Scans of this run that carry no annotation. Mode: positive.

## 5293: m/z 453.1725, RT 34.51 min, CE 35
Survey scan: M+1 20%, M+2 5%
204.1415|17
272.2228|6
289.1667|7
290.0995|14
291.1721|76
393.2685|6
410.9503|5
417.2094|9
434.1667|9
435.2293|100

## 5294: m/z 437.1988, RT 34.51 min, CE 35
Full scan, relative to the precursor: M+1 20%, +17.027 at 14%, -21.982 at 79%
275.1079|100
276.2544|3

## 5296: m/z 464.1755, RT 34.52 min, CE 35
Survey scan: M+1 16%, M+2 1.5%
144.9594|7
162.8828|21
253.0823|3
284.9623|3
302.1323|5
302.9449|6
320.1824|17
320.8655|100
338.8459|89
356.1501|6

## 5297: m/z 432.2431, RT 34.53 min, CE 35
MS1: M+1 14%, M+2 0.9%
146.9731|2
253.1602|76
254.1103|100

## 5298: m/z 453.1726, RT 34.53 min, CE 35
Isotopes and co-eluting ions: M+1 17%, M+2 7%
149.0314|9
204.2040|8
247.0408|6
272.1055|14
290.3611|18
291.2306|100
392.1120|7
393.2296|11
411.1258|16
435.3123|70

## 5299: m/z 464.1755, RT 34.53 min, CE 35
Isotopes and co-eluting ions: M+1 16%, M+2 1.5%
144.9978|6
162.8198|23
163.9704|10
303.0585|9
320.0650|7
320.8222|75
321.8200|100
338.8985|64
339.9698|70
447.3106|10

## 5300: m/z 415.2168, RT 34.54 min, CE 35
149.1196|16
167.1474|28
276.8962|18
339.2306|22
367.2881|18
377.4193|12
378.9585|31
384.9552|11
387.1008|50
397.2033|100

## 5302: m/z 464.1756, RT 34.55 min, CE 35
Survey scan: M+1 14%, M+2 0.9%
162.9297|23
163.9878|12
303.0283|14
303.8459|13
320.1546|14
320.9102|96
321.9434|100
339.0569|80
339.9915|67
447.3264|13

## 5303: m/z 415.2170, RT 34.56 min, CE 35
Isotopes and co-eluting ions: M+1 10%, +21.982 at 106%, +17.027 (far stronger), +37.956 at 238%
167.0175|34
219.2382|7
256.9258|13
339.3243|20
351.2151|12
357.2974|9
379.3310|19
387.1278|53
388.0576|11
396.9070|100

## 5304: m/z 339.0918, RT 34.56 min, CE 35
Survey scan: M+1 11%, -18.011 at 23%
177.0588|11
260.9911|22
279.1526|13
291.1021|10
293.3255|9
295.0521|12
297.2783|6
307.3796|12
309.0906|6
321.2835|100

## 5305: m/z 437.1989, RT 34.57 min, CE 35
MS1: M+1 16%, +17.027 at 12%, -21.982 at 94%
275.0864|100
276.2257|3

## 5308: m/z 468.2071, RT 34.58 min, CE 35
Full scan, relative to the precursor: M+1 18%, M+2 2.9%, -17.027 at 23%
206.0110|4
263.0356|4
307.0016|70
324.1334|100
351.2661|5
367.9778|4
380.2584|8
415.0603|9
450.1829|41
450.9438|15

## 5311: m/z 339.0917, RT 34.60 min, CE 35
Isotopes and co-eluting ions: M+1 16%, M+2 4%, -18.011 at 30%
177.0726|8
205.1552|11
249.1872|7
261.0623|26
279.1038|23
291.0509|7
303.3306|8
307.1333|8
311.1462|16
321.1782|100

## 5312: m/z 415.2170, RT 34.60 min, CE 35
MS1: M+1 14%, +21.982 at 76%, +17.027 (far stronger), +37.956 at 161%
139.1440|23
167.1540|79
230.8246|35
257.1918|20
292.9811|20
339.1731|82
357.2539|22
379.0090|24
387.2276|100
396.9732|60

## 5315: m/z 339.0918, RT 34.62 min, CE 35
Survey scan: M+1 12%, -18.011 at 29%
206.9833|12
261.1561|37
276.8437|10
279.1765|14
291.0746|22
295.2812|16
303.1962|15
307.1298|24
311.3221|17
321.1359|100

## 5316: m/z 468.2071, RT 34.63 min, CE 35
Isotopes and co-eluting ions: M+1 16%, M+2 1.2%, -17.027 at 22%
292.7752|6
307.2302|81
324.0941|100
325.0187|5
368.1710|8
380.1996|8
415.0349|4
420.1566|5
432.6725|9
450.3218|31

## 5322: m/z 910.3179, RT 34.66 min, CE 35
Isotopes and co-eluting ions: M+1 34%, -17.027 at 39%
779.5278|100

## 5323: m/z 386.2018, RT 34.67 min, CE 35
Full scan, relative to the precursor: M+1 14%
268.0944|43
311.0382|25
326.1720|100
327.1503|45
339.3261|20
343.0086|21
344.8476|34
359.1709|43
368.3559|55
369.2732|23

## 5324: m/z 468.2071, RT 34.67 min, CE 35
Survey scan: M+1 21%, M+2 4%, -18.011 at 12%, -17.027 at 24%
206.1938|7
263.0303|8
307.2210|50
324.1276|100
368.2493|13
380.2438|6
414.8430|7
432.8852|10
450.0962|19
451.0831|6

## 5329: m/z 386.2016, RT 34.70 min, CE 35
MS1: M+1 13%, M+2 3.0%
131.9421|33
151.0785|18
297.2934|29
303.3515|24
310.6772|22
319.3340|70
330.9870|66
340.2384|94
343.3760|100
369.4235|74

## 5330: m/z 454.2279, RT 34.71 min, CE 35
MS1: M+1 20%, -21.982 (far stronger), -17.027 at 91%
206.1053|70
273.7762|21
292.2477|48
391.0468|19
392.4544|20
394.1446|45
400.7512|32
408.3111|37
412.3108|86
436.0939|100

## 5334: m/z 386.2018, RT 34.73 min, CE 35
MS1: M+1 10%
223.9572|23
236.9564|12
241.8573|23
268.1366|13
289.2628|10
326.3580|80
339.2249|10
340.3687|100
342.0486|12
368.3952|43

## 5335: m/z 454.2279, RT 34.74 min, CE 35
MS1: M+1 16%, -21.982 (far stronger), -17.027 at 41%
206.2014|25
251.0734|24
292.1438|47
364.9973|15
394.4082|18
412.3802|26
414.8841|13
436.2355|100
437.2087|19
445.3042|22

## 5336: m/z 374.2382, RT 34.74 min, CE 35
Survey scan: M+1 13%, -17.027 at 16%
255.1401|13
257.0929|17
274.3181|6
312.3561|13
313.6976|10
344.0937|16
347.0993|21
356.1852|13
357.1660|100
358.2332|14

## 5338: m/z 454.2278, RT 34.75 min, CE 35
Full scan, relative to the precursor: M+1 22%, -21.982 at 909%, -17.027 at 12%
229.0384|28
248.8603|48
274.3178|37
292.1055|49
331.2731|35
363.8452|44
408.2471|68
414.0686|29
436.2590|100
445.0686|46

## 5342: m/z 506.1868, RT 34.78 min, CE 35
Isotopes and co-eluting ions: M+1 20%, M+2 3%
162.9325|5
320.2464|14
320.9333|37
327.1952|99
338.9389|86
357.2678|100
374.0856|9
397.9603|34
445.6502|6
488.4598|19

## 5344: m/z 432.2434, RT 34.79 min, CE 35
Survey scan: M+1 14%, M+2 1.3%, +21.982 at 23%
253.0590|100

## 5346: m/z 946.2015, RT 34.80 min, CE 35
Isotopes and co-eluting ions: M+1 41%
384.3312|16
449.1848|46
486.3127|21
501.1450|100
594.1154|67
730.1359|15

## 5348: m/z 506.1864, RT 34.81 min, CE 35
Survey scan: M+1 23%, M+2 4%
162.8482|14
309.0898|8
320.7524|46
327.1371|100
338.9763|90
357.1771|84
377.2278|7
397.9842|31
446.4098|24
488.5239|27

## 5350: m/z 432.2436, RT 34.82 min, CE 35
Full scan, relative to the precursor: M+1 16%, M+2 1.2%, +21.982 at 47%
253.0913|100

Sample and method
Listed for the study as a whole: Petroselinum crispum, blank sample
Acquired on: LTQ-FT (Thermo Fisher Scientific)
Sample: organism: Petroselinum crispum; cultivar: Paramount; tissue: shoot
Project: LC-MS analysis of parsley
Repository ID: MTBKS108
